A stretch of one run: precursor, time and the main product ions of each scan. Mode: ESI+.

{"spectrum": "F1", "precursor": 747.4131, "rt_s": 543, "mz": [133.0722, 200.9460, 226.9563, 263.1223, 273.9538, 288.9278, 313.2814, 363.2865, 381.2680, 391.2910, 406.8884, 421.0943, 474.3130, 494.1558, 496.2856, 511.8990, 708.9949, 709.3791, 710.3818, 711.3792, 712.4058, 745.4999], "intensity": [0.102, 0.084, 0.171, 0.077, 0.086, 0.077, 0.077, 0.075, 0.077, 0.084, 0.075, 0.072, 0.095, 0.075, 0.075, 0.079, 0.090, 1.000, 0.334, 0.147, 0.084, 0.316]}

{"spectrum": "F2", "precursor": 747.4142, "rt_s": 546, "mz": [147.1162, 184.8842, 201.9543, 320.8458, 362.9226, 372.1194, 419.0594, 423.2121, 437.3025, 497.3125, 499.2245, 575.2283, 654.3278, 693.3513, 709.3807, 709.5939, 710.3837, 711.3809, 711.4555, 712.3557, 726.9302, 745.5126], "intensity": [0.058, 0.056, 0.044, 0.052, 0.044, 0.048, 0.044, 0.050, 0.045, 0.065, 0.049, 0.049, 0.045, 0.056, 1.000, 0.048, 0.380, 0.224, 0.048, 0.049, 0.045, 0.131]}

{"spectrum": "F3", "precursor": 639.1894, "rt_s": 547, "mz": [133.0652, 226.9494, 252.8855, 407.2132, 421.2372, 432.2155, 466.2326, 476.2169, 478.2425, 493.2162, 503.2515, 506.7971, 507.2933, 534.2528, 535.2694, 536.2726, 537.2538, 552.2727, 553.2759, 562.2382, 606.3718, 621.2679], "intensity": [0.539, 0.905, 0.443, 0.592, 0.487, 0.487, 0.470, 0.443, 0.487, 0.461, 0.513, 0.461, 0.818, 0.452, 0.774, 0.695, 0.626, 1.000, 0.531, 0.835, 0.461, 0.513]}

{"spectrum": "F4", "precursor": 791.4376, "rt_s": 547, "mz": [174.0258, 226.9514, 255.2197, 259.0966, 284.2246, 289.0656, 313.2745, 314.8432, 435.2779, 460.4012, 465.2619, 497.6869, 523.8754, 551.5125, 592.8220, 610.4651, 697.8538, 717.3102, 719.4541, 753.1215, 788.8828, 789.5040], "intensity": [0.522, 0.776, 0.582, 1.000, 0.642, 0.612, 0.597, 0.657, 0.627, 0.537, 0.941, 0.537, 0.537, 0.537, 0.627, 0.747, 0.522, 0.522, 0.522, 0.522, 0.985, 0.433]}

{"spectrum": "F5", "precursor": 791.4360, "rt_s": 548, "mz": [159.1342, 176.1161, 226.9524, 227.0431, 238.9143, 270.9874, 288.9217, 294.9408, 304.2221, 331.3078, 362.9353, 371.1558, 551.5056, 633.0186, 688.7579, 709.3713, 747.0283, 786.7343, 787.5804, 787.6474, 788.5383, 791.4345], "intensity": [0.525, 0.563, 1.000, 0.638, 0.600, 0.563, 0.575, 0.513, 0.613, 0.513, 0.675, 0.513, 0.600, 0.538, 0.513, 0.525, 0.650, 0.538, 0.538, 0.563, 0.538, 0.538]}

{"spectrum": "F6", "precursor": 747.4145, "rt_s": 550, "mz": [138.0060, 252.9613, 312.2886, 347.1314, 385.2278, 386.2278, 406.9520, 408.9172, 432.0787, 495.2927, 495.5735, 497.3141, 648.5270, 651.8554, 654.2962, 694.3456, 695.3537, 709.3815, 710.3809, 711.3773, 742.5757, 745.4957], "intensity": [0.087, 0.065, 0.077, 0.074, 0.104, 0.065, 0.074, 0.067, 0.097, 0.067, 0.067, 0.069, 0.067, 0.074, 0.067, 0.107, 0.122, 1.000, 0.579, 0.346, 0.065, 0.130]}

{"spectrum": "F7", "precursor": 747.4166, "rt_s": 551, "mz": [226.9515, 265.2532, 326.9041, 381.3102, 383.8399, 385.2322, 457.8388, 472.9395, 497.3105, 531.1827, 555.0957, 566.8824, 688.4448, 693.3480, 708.7024, 709.3787, 709.4586, 710.3849, 711.3252, 711.3765, 744.6049, 745.5013], "intensity": [0.088, 0.052, 0.046, 0.043, 0.042, 0.062, 0.042, 0.049, 0.081, 0.048, 0.042, 0.040, 0.046, 0.058, 0.042, 1.000, 0.066, 0.354, 0.040, 0.304, 0.040, 0.119]}

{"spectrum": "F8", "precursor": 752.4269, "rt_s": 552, "mz": [226.9515, 301.1067, 313.2738, 379.9204, 456.8388, 606.8076, 613.3638, 619.8414, 620.3220, 684.4468, 693.3566, 709.3814, 710.3816, 711.3791, 711.4422, 712.3780, 713.3729, 714.3763, 733.5373, 748.5200, 749.5310, 750.5422], "intensity": [0.134, 0.075, 0.082, 0.084, 0.092, 0.079, 0.077, 0.075, 0.077, 0.075, 0.086, 1.000, 0.654, 0.565, 0.151, 0.452, 0.151, 0.094, 0.075, 0.413, 0.183, 0.182]}

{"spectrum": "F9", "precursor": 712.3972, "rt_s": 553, "mz": [158.9710, 203.0580, 224.9699, 226.9489, 234.8899, 274.1112, 313.2665, 351.1912, 371.1748, 514.3091, 522.5770, 536.4625, 537.4631, 540.0423, 565.4237, 574.7497, 602.2279, 688.3868, 693.3920, 698.8151, 709.3982, 710.6347], "intensity": [0.125, 0.142, 0.128, 0.340, 0.119, 0.131, 0.131, 0.125, 0.128, 0.125, 0.134, 1.000, 0.203, 0.131, 0.128, 0.128, 0.134, 0.122, 0.131, 0.131, 0.169, 0.131]}

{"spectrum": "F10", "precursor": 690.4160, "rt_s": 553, "mz": [96.0905, 121.1013, 135.1179, 158.9696, 184.2079, 226.9519, 238.2441, 252.2667, 253.2874, 256.2596, 270.2836, 381.2943, 476.3551, 495.6774, 496.4736, 514.4834, 515.4825, 516.4880, 598.8098, 672.5073, 676.9130, 688.5330], "intensity": [0.110, 0.082, 0.091, 0.084, 0.115, 0.082, 0.091, 0.114, 0.091, 0.106, 0.236, 0.089, 0.084, 0.106, 0.585, 1.000, 0.318, 0.227, 0.093, 0.121, 0.095, 0.084]}

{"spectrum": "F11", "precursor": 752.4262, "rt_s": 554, "mz": [118.9128, 139.1090, 153.1300, 158.9735, 301.2169, 313.2609, 457.1830, 497.3050, 690.8008, 693.3477, 709.3782, 709.5643, 710.3817, 710.4545, 711.3760, 712.3787, 712.4943, 713.3932, 714.3811, 748.5278, 749.5229, 750.5321], "intensity": [0.063, 0.051, 0.044, 0.060, 0.052, 0.061, 0.047, 0.072, 0.052, 0.048, 1.000, 0.051, 0.588, 0.053, 0.562, 0.248, 0.044, 0.062, 0.049, 0.090, 0.144, 0.057]}

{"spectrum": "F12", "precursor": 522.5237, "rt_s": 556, "mz": [111.0493, 136.0677, 139.1370, 218.8459, 248.1763, 270.3193, 271.3145, 275.1924, 320.8665, 388.8553, 454.9854, 479.2641, 480.2683, 511.7935, 520.3639, 520.5756, 521.0087], "intensity": [0.603, 0.676, 0.559, 0.661, 0.647, 0.661, 0.647, 0.544, 0.426, 0.603, 0.544, 1.000, 0.706, 0.735, 0.618, 0.412, 0.514]}

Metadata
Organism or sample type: Cyanobacteria
MS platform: maXis
Preparation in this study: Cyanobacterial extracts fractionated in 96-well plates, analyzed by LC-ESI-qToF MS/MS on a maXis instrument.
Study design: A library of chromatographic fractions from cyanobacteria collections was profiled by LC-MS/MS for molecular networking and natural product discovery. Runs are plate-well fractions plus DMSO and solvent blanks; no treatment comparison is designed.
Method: LC-ESI-qToF MS/MS, maXis
Study: Cyanobacteria
Repository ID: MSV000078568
